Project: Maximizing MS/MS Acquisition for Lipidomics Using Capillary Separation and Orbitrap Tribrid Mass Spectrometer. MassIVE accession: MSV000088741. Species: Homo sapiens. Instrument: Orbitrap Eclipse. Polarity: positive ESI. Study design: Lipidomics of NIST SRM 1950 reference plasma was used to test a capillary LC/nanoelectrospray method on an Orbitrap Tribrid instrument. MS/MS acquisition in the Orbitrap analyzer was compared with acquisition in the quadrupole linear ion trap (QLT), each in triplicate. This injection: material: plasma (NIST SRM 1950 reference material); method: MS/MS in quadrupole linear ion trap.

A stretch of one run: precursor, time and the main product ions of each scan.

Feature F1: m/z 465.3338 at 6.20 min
> 50 %	362.0980; 329.3640
15–50 %	432.1500; 397.0590; 361.0510; 359.9330; 226.0741; 184.1411; 170.9941; 90.9700

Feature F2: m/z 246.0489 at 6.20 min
> 50 %	102.0461
15–50 %	204.0000; 189.1380; 164.0620; 146.1120; 115.0191; 101.0120; 98.9830; 84.0820; 73.0370

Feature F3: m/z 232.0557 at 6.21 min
> 50 %	204.1310
15–50 %	206.0470; 193.9361; 150.0300; 99.9990; 90.9990; 84.9650
4–15 %	230.0740; 202.0190; 86.0420

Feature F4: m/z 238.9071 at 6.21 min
> 50 %	221.1470; 90.9901
15–50 %	105.1111; 89.0571; 72.9660
4–15 %	220.7921; 133.1530; 123.0691; 111.0081; 56.8991

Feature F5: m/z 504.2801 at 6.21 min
> 50 %	216.1350; 102.1080
15–50 %	404.1710; 360.0930; 299.9910; 298.9420; 290.0980; 246.0780; 142.0891; 123.0430

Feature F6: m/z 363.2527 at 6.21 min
> 50 %	158.9250; 90.9980
15–50 %	148.9810
4–15 %	226.9010; 56.9820

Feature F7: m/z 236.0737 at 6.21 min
> 50 %	219.0550; 180.0240; 57.0281
15–50 %	217.9621; 179.0501; 95.0711; 57.9531
4–15 %	140.9820; 102.0350; 58.9680

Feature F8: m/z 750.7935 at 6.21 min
> 50 %	226.8631; 216.9170
15–50 %	420.7910; 352.6740; 342.7490
4–15 %	460.7780; 410.6911; 401.1081; 343.0830; 158.8671

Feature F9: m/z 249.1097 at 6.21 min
> 50 %	220.9601; 193.0721; 190.9810; 161.0331; 118.1040; 56.9620
15–50 %	231.1440; 189.0340; 137.0760; 58.9390

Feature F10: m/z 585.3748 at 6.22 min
> 50 %	585.3701
15–50 %	284.1960; 201.9910; 184.1970; 102.1161
4–15 %	485.2890; 402.2591; 385.3531; 302.2600; 123.0360

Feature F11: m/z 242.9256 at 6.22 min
> 50 %	102.0701
15–50 %	202.0500; 193.1680; 143.0361; 123.1161; 81.0360; 56.9901
4–15 %	145.0250; 85.1001; 61.9781

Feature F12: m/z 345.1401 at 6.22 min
> 50 %	247.1300; 142.9140; 90.9240
15–50 %	224.0511; 220.9680; 210.9291; 158.9320; 124.1360; 102.9670; 82.9301

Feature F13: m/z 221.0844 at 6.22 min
> 50 %	148.9790
15–50 %	205.0011; 91.0041; 72.9760
4–15 %	208.9701; 177.1250; 93.0960; 80.9450; 75.0421

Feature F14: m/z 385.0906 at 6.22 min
> 50 %	225.0880
15–50 %	299.0291; 249.0320; 239.0870; 227.0260; 221.0621; 166.9760; 148.9751; 102.0200; 91.0670

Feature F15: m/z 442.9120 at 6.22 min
> 50 %	239.0531; 221.1390; 170.9690
15–50 %	355.0220; 299.0180; 248.9370; 166.9390; 158.9630; 149.0120; 91.0480

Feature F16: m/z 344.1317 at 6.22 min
> 50 %	203.0690
15–50 %	144.0941; 123.0270; 91.0100
4–15 %	327.0800; 226.0070; 220.9120; 219.8760; 216.0681; 80.8960

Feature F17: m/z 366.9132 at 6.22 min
> 50 %	244.0320
15–50 %	298.9670; 226.0140; 104.9790; 90.9901; 85.0110; 80.9521
4–15 %	270.8680; 240.9460; 230.7690

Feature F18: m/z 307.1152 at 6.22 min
> 50 %	170.9270; 90.9281
15–50 %	249.1150
4–15 %	288.9910; 229.0201; 191.1620; 187.0401; 163.0251; 121.0021; 58.9261

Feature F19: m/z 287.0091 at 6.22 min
> 50 %	82.9250
15–50 %	214.9061; 189.0390; 166.9561; 160.8470; 99.0410; 90.8921; 80.9200
4–15 %	240.8750; 219.0771

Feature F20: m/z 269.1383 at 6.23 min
> 50 %	133.9990; 99.0540
15–50 %	164.0611; 157.9880; 138.1240; 100.0750; 56.9921; 54.9710
4–15 %	228.2330; 123.0161

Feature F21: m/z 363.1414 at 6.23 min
> 50 %	90.9840
15–50 %	264.1901; 159.8911; 158.9270; 92.0220
4–15 %	227.9660; 223.0810; 149.9990; 149.0410; 80.8981

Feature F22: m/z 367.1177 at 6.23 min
> 50 %	245.0661; 244.0421; 227.0080; 184.1030; 101.0181
15–50 %	247.8590; 225.9650; 163.9410; 90.9410; 80.9681

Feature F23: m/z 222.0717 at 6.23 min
> 50 %	204.0690
15–50 %	91.9990; 91.0240; 72.9960
4–15 %	202.0531; 166.0560; 100.0661; 74.0281

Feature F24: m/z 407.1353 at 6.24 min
> 50 %	134.9080
15–50 %	271.0350; 202.9980; 90.9640
4–15 %	339.1010; 292.9400; 243.0320; 220.9950; 82.9150; 80.8951

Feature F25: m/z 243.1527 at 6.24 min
> 50 %	102.0601
15–50 %	202.1000; 143.0181; 123.1131; 81.0770; 56.9680
4–15 %	193.1071; 85.0360; 84.0311; 61.9670

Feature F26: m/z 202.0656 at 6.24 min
> 50 %	102.0571
15–50 %	62.0131
4–15 %	144.9901; 123.0981; 85.0210; 84.0611; 56.9730

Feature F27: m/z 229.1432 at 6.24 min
> 50 %	229.1470; 100.0770
15–50 %	69.0040
4–15 %	151.0030; 115.0800; 114.1480; 90.9740; 88.1160; 81.0350; 54.9190

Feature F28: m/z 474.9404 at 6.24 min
> 50 %	270.9641; 134.9910
15–50 %	406.8460; 338.9571; 292.8880; 227.0110; 216.9920; 216.2240; 158.8990; 91.0330

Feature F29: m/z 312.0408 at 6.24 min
> 50 %	240.1070; 222.0490; 176.0040
15–50 %	239.0111; 90.9340
4–15 %	264.0170; 226.1770; 224.9521; 220.9440; 80.9481

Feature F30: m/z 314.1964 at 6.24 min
> 50 %	225.0840; 92.0680; 91.1031
15–50 %	149.9731; 148.9671; 81.0861; 54.9461
4–15 %	226.0520; 216.0970; 99.0260

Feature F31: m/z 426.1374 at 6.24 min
> 50 %	289.9260; 284.8820; 271.0760; 229.0231; 90.9130
15–50 %	357.9670; 276.8831; 221.9471; 220.8860; 80.8910

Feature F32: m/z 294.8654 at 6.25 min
> 50 %	224.9921; 90.9700
15–50 %	158.9700
4–15 %	226.9660; 123.1001; 81.0150; 72.9930

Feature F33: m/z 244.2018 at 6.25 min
> 50 %	164.0410; 144.0580; 84.9520; 83.0370; 54.9040
15–50 %	226.0950; 159.9171; 103.0230; 102.0760; 86.9860

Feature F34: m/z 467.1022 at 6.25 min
> 50 %	331.0060; 270.9880; 262.8660
15–50 %	370.8490; 341.0810; 218.7630; 194.8840; 134.9501; 91.0240; 80.9470

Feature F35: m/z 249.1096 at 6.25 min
> 50 %	202.1620; 144.8890; 98.9550
15–50 %	159.0650; 123.0110; 114.9810; 102.0950; 84.0900; 81.0241; 57.9920

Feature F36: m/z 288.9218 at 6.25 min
> 50 %	90.9611
15–50 %	166.0940; 148.0661
4–15 %	220.9250; 99.0500

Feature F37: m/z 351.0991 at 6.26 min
> 50 %	242.7910; 228.0200; 225.0050; 202.0450; 142.9311; 123.1181; 104.9670; 102.1410; 101.1291; 80.9940

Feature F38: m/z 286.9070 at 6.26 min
> 50 %	82.9501
15–50 %	218.9300; 188.9500; 166.8770; 99.0020; 90.9230; 80.9810
4–15 %	240.9300; 215.0750; 161.0241

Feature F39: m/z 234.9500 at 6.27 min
> 50 %	179.1600; 56.9740
15–50 %	123.1120; 102.1190; 86.0891
4–15 %	217.1171; 101.1271; 99.0200; 81.0071; 68.9980

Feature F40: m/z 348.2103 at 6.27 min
> 50 %	184.1470
15–50 %	141.9940
4–15 %	287.9710; 248.0820; 202.0000; 163.9931; 143.0991; 102.0560; 99.0250; 80.9980

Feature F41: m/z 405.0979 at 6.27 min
> 50 %	230.9510; 225.0250; 200.9060; 142.9840; 134.9240; 105.0060; 91.0450; 80.9070
15–50 %	164.9200; 158.9940

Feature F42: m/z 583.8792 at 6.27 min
> 50 %	376.2041; 312.1540; 226.9731; 216.0570; 90.9091
15–50 %	485.1840; 476.8930; 335.2841; 184.1801; 176.0060

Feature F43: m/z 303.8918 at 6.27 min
> 50 %	182.2030; 111.1350; 90.9490
15–50 %	213.8510; 208.9870; 176.1231; 123.1611; 113.0200; 101.9890; 69.0270

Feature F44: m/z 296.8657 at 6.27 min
> 50 %	227.0110; 90.9680
15–50 %	283.0530; 281.0830; 228.9840; 225.1261; 170.9340; 160.9430; 80.9890; 72.9691

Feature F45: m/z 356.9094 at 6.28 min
> 50 %	220.9371; 216.1181; 91.0141
15–50 %	289.0570; 250.2160; 202.0201; 159.0480; 143.0211; 123.1300; 80.9660

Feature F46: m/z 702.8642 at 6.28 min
> 50 %	226.8950
15–50 %	362.9200; 158.9080
4–15 %	294.8730; 90.9340

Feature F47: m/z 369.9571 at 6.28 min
> 50 %	300.0400; 167.0390; 149.9710; 149.0620; 90.9821
15–50 %	299.0790; 282.0600; 217.9560; 176.0141; 167.9821

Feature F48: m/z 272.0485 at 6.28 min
> 50 %	57.9841
15–50 %	123.1520
4–15 %	202.0950; 163.9810; 140.1520; 115.0250; 102.0310; 84.1020; 81.0741; 56.9080

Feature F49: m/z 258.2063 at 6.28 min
> 50 %	158.0831; 123.0250; 58.0090
15–50 %	229.9800; 213.7980; 211.9600; 118.1181; 102.1110; 101.0010
4–15 %	57.0560

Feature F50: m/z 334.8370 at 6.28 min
> 50 %	82.9660; 80.9451
15–50 %	266.8660; 202.2310; 198.8920; 149.0670; 140.9590; 123.1490; 102.0490; 90.9690

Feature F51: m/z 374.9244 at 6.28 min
> 50 %	91.1031
15–50 %	248.9270; 238.9100; 170.9300; 158.9120; 80.9900
4–15 %	270.9550; 255.0260; 190.9700; 134.9810

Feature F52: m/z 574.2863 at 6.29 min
> 50 %	360.1281; 216.0920
15–50 %	175.9761; 159.0171; 123.1350
4–15 %	458.9280; 312.1860; 302.1301; 200.0061; 80.9960

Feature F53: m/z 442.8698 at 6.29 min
> 50 %	239.0621; 221.0201; 170.9530
15–50 %	248.9940; 167.0231; 158.9380; 90.9790
4–15 %	335.1420; 216.0311; 148.9711

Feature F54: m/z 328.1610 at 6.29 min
> 50 %	239.0560; 228.1100; 221.1060; 201.9790; 123.1291; 102.0390
15–50 %	216.1000; 187.0700; 143.1330; 81.0110

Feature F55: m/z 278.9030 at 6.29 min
> 50 %	148.9760
4–15 %	220.8520; 142.8380; 90.9891; 87.1110; 56.9881

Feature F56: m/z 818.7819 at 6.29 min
> 50 %	226.8840; 216.9220
15–50 %	612.7841; 584.6241; 518.6691; 410.9110; 373.0961; 353.0521; 292.8921; 158.9060

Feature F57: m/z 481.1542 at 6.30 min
> 50 %	226.9140; 218.7710; 216.9460; 91.0400
15–50 %	276.9080; 230.9860; 219.0901; 208.8830; 159.0280; 82.8970

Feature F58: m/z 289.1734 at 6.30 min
> 50 %	90.9000
15–50 %	166.0621; 148.0190
4–15 %	220.9170; 99.0600

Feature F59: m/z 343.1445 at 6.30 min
> 50 %	220.0710; 202.1280; 90.9980; 80.9970
15–50 %	163.0890; 143.1071; 123.0201; 102.0331
4–15 %	217.0040; 104.9970

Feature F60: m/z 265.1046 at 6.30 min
> 50 %	144.9900; 102.0920; 99.0010; 80.9211
15–50 %	202.0600; 184.1390; 158.8151; 128.8890; 123.1590; 57.0000

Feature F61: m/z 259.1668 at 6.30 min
> 50 %	215.0870; 158.9680
15–50 %	213.1461; 212.7970; 190.9751; 167.0060; 156.8631; 128.9780; 86.0990
4–15 %	142.0730

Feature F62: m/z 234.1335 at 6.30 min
> 50 %	217.1280; 172.9381; 155.0450; 111.0420
15–50 %	215.9690; 175.9530; 101.9881; 84.0930; 80.9530; 54.9681

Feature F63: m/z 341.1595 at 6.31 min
> 50 %	99.1020; 91.0620; 73.0390
15–50 %	324.9630; 272.9320
4–15 %	244.9630; 222.9691; 204.9420; 164.9520; 80.9950

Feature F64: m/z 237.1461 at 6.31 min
> 50 %	90.9560
15–50 %	219.1380; 191.0621; 178.9621; 159.0870; 148.9970; 95.0500; 81.0140; 58.9540; 56.9470

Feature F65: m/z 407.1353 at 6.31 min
> 50 %	390.1911; 279.2010; 272.0070; 209.9720; 135.0450; 123.1351
15–50 %	336.1100; 297.7761; 229.0200; 135.8900

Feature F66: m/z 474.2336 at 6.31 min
> 50 %	135.0980
15–50 %	271.0130; 261.0210; 260.1091; 226.8960; 217.0790; 216.0371; 203.0090; 158.9390; 90.9570

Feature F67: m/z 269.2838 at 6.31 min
> 50 %	99.0130
15–50 %	54.9291
4–15 %	188.9020; 81.0800; 56.9990

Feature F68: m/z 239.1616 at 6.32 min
> 50 %	221.0851; 91.0061
15–50 %	105.0720; 89.0891; 73.0110; 56.9570
4–15 %	163.1000; 133.0470; 95.0180; 80.9641

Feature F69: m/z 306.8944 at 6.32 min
> 50 %	170.8421; 90.9830
15–50 %	249.0220
4–15 %	289.0750; 165.9600; 165.0230; 163.9380; 123.1390; 120.9500; 80.9161

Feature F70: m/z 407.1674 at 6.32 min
> 50 %	135.0121
15–50 %	271.0280; 202.9740; 90.9560
4–15 %	310.9490; 292.8240; 289.0660; 220.9391; 158.9880; 80.9870

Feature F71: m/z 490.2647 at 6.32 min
> 50 %	246.1680; 102.1090
15–50 %	390.1700; 123.1110
4–15 %	350.3510; 285.9020; 226.8441; 189.0730; 98.9840; 81.0380

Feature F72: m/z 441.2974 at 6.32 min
> 50 %	99.0850
15–50 %	352.1241; 341.2970; 184.1870; 140.1190; 102.1100
4–15 %	315.1220; 258.0981; 216.0611; 80.9491

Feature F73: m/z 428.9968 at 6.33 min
> 50 %	359.0160; 240.8851; 98.9940; 90.9570
15–50 %	293.0720; 224.9861; 208.9001; 172.8960; 166.9770; 104.9040

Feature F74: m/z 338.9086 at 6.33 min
> 50 %	270.9140; 203.0271; 134.9730; 90.9611
15–50 %	242.9510; 221.0811; 172.8780; 158.9680; 104.9990; 80.8791

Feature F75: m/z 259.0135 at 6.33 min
> 50 %	135.0070; 80.9500
15–50 %	219.0330
4–15 %	215.0820; 201.0631; 159.0390; 149.0500; 112.9340; 82.9120; 62.9440

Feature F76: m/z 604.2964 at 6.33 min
> 50 %	604.3030; 568.4660; 246.2121; 216.1170; 123.1170
15–50 %	503.9710; 390.2890; 360.2331; 159.0690
4–15 %	331.9201

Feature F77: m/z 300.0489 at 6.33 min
> 50 %	86.0981
15–50 %	123.1240
4–15 %	216.1360; 202.1190; 193.1240; 176.0690; 159.0180; 143.0390; 102.0981; 81.0920

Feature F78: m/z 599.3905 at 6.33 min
> 50 %	385.3040; 298.2130; 216.1351; 184.1461
15–50 %	499.2730; 302.2060; 166.0750; 123.0810; 102.0640
4–15 %	84.0470

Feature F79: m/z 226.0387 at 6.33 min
> 50 %	105.0871; 54.8931
15–50 %	80.9871
4–15 %	146.9651; 116.9790; 78.9911; 69.0180

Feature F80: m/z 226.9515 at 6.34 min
> 50 %	90.9570; 54.9061
15–50 %	200.1810; 98.9790; 92.0350; 84.1150; 83.1131; 72.9600; 55.9810
4–15 %	84.9260

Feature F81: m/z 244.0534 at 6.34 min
> 50 %	144.1611; 85.0090; 83.0971
15–50 %	226.0790; 164.0280; 159.9460; 104.0461; 102.0400; 87.0940; 54.9201

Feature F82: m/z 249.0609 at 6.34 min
> 50 %	249.0630
15–50 %	193.1100
4–15 %	221.0190; 191.0430; 161.0780; 137.0320; 118.1090; 106.0361; 81.1090; 56.9530

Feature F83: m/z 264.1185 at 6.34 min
> 50 %	222.0180; 204.0461
4–15 %	206.0700; 202.0651; 144.0721; 123.1480; 102.0980; 87.0000; 80.9971

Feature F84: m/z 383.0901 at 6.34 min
> 50 %	203.1010
15–50 %	259.9590; 241.9930; 215.9980; 134.9450
4–15 %	314.9261; 246.8721; 189.0110; 126.0890; 80.8800

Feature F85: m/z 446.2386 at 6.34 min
> 50 %	359.9771; 99.1021
15–50 %	358.8950; 102.0620; 91.0620; 73.0321
4–15 %	246.1410; 166.9600; 150.0081; 123.1011

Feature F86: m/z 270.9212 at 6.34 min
> 50 %	135.0130
15–50 %	104.8911
4–15 %	242.9820; 220.8651; 203.0480; 142.0670; 130.1290; 116.9880; 88.1080; 80.9350

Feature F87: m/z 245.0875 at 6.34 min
> 50 %	222.0870; 204.0871; 145.0690
15–50 %	227.1470; 202.1740; 84.0010
4–15 %	162.9121; 126.0570; 102.0311; 83.0881

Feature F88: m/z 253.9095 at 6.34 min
> 50 %	90.9500
15–50 %	236.1900; 230.0420; 226.0810; 198.1101; 185.9910; 107.9270; 99.1051; 80.8700; 56.9280

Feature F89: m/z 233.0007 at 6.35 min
> 50 %	232.9980; 96.9590
15–50 %	215.1130; 148.9681; 119.0210; 104.9590; 58.9670; 56.9021
4–15 %	205.0240; 107.0010

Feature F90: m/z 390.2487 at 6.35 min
> 50 %	102.0561
15–50 %	355.0150; 289.9490; 248.9760; 210.0301; 188.9910; 146.0731; 123.1350
4–15 %	290.2811; 202.1670

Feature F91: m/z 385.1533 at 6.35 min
> 50 %	227.0130; 143.0180; 135.0190
15–50 %	301.1960; 270.8720; 241.0780; 239.0201; 225.0560; 190.9790; 80.8880

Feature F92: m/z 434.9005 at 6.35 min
> 50 %	334.6660; 230.9840; 202.0591; 105.0251; 98.9061; 80.9010
15–50 %	299.0331; 241.0620; 123.0791; 90.9540

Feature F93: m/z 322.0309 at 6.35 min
> 50 %	202.1940; 193.2310; 164.0630; 123.0920; 102.0181; 90.9180
15–50 %	225.8250; 216.1681; 143.0580; 81.0001

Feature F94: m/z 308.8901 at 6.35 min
> 50 %	105.0181; 90.8901
15–50 %	240.8140; 172.9900; 134.9050; 58.9240
4–15 %	249.0090; 222.9630; 123.0350; 119.9911

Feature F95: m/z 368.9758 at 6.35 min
> 50 %	298.9750; 167.0080; 149.0480
15–50 %	327.1041; 281.0730; 104.9331
4–15 %	300.9390; 232.9320; 225.0540; 90.9990

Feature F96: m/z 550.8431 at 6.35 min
> 50 %	288.9240; 226.9960; 220.9760; 218.9180
15–50 %	346.8100; 299.0630; 279.0040; 278.6970; 239.1750; 90.9540

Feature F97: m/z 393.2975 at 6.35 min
> 50 %	202.1111; 142.9440; 123.1410
15–50 %	287.1821; 265.1470; 216.0980; 215.2040; 200.0051; 145.0461; 81.0970

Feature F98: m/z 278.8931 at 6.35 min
> 50 %	149.0480
15–50 %	80.9410
4–15 %	220.9150; 142.9510; 90.9471; 82.9570; 56.9940

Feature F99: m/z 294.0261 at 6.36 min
> 50 %	225.9450; 201.9960; 163.9771; 102.0950
15–50 %	203.1040; 171.0800; 123.1560; 101.0620; 90.9290; 81.0270

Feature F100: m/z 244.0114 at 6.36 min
> 50 %	144.0571; 102.1090; 84.9341
15–50 %	164.0250; 159.9671; 123.0780; 104.0400; 103.0321; 86.9921; 55.0271
